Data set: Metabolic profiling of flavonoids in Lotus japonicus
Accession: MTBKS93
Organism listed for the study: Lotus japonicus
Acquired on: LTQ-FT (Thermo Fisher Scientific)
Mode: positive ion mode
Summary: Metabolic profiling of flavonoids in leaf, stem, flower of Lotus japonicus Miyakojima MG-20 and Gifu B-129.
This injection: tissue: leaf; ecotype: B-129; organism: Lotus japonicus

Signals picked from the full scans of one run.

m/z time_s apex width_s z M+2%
862.239 1876 1.3e4 8 1 -
308.000 1877 1.9e4 11 - -
304.640 1877 8.1e3 14 - -
706.903 1877 7.8e3 7 2 -
958.317 1878 1.3e4 6 1 -
980.299 1878 7.6e3 7 1 -
309.998 1879 1.9e4 9 - -
370.612 1879 1.4e4 8 2 -
757.218 1881 8.7e3 14 1 -
870.302 1885 1.4e4 6 1 -
249.206 1886 1.6e4 8 1 -
271.188 1888 2.3e4 29 1 -
570.218 1889 9.6e3 10 - -
611.160 1890 9.9e3 9 1 -
924.276 1891 7.5e3 9 1 -
309.997 1892 2.2e4 12 - -
235.180 1892 2.0e4 21 - -
421.628 1894 2.6e4 11 2 -
433.113 1894 2.5e4 12 1 -
556.202 1894 1.4e4 21 - -
886.261 1895 2.6e4 8 1 12
432.619 1895 1.4e4 12 2 -
394.150 1895 1.4e4 16 1 -
421.623 1895 1.1e4 11 2 -
908.242 1895 8.9e3 8 1 -
1039.260 1895 8.0e3 7 - -
675.247 1896 2.2e4 9 1 -
635.254 1896 9.2e3 8 1 -
308.000 1899 2.2e4 17 1 81
396.097 1901 1.0e4 10 - -
304.642 1901 7.6e3 19 2 -
378.118 1902 1.8e4 10 1 -
736.176 1902 1.1e4 8 1 -
304.641 1902 1.1e4 43 2 -
540.171 1903 2.0e4 10 1 -
1035.297 1903 1.9e4 8 1 16
1057.279 1903 1.5e4 9 1 -
479.177 1903 7.6e3 8 - -
749.190 1907 2.8e4 10 1 -
574.232 1907 1.7e4 21 1 -
308.000 1907 1.6e4 5 - -
932.390 1907 1.1e4 28 1 -
883.250 1907 8.8e3 9 1 -
420.620 1908 1.2e4 10 2 -
431.611 1908 9.1e3 9 2 -
579.188 1908 8.7e3 13 - -
494.261 1908 8.2e3 10 - -
235.180 1912 2.3e4 18 1 -
633.142 1912 7.6e3 9 - -
434.274 1913 2.4e4 8 2 -
867.540 1913 1.2e4 8 - -
610.213 1915 9.7e3 10 1 -
757.267 1915 9.4e3 13 1 -
774.236 1916 2.3e4 14 3 -
663.775 1916 2.3e4 12 - -
664.205 1916 2.0e4 6 - -
774.738 1916 1.7e4 11 - -
929.083 1917 1.3e4 11 - -
664.348 1917 1.1e4 13 - -
928.882 1917 7.8e3 16 - -
774.403 1918 2.6e4 15 - -
663.918 1918 2.2e4 14 - -
929.283 1918 9.6e3 19 - -
664.062 1919 2.7e4 5 - -
308.000 1920 1.8e4 13 - -
410.606 1920 9.1e3 9 2 -
271.188 1921 2.5e4 25 1 -
399.615 1921 2.4e4 8 2 -
419.250 1921 1.3e4 8 1 -
399.611 1921 1.0e4 8 2 -
774.070 1922 1.2e4 11 - -
439.605 1922 9.1e3 8 2 -
663.632 1922 9.0e3 14 - -
235.180 1925 2.0e4 4 - -
886.260 1926 9.8e3 9 1 -
271.188 1927 2.4e4 7 1 -
475.217 1929 2.3e4 15 1 -
562.153 1930 2.4e4 9 1 -
540.171 1930 1.5e4 10 1 -
378.118 1931 1.5e4 8 1 -
919.250 1932 1.9e4 8 1 -
443.297 1932 1.0e4 8 1 -
757.218 1934 1.6e4 8 1 -
879.253 1934 1.2e4 7 1 -
857.271 1936 1.9e4 9 1 -
249.206 1939 1.6e4 8 1 -
235.180 1941 2.5e4 21 - -
855.254 1941 2.2e4 8 1 -
308.000 1941 1.9e4 14 1 101
421.118 1941 1.3e4 9 2 -
877.236 1942 1.4e4 9 1 -
411.199 1942 8.6e3 8 - -
249.206 1943 1.7e4 5 - -
1087.288 1945 7.9e3 8 1 -
309.997 1946 2.2e4 14 - -
1065.307 1946 1.3e4 9 1 -
1057.278 1947 2.7e4 9 1 20
610.213 1947 1.5e4 11 1 -
675.247 1947 1.3e4 9 1 -
741.223 1948 2.7e4 7 1 -
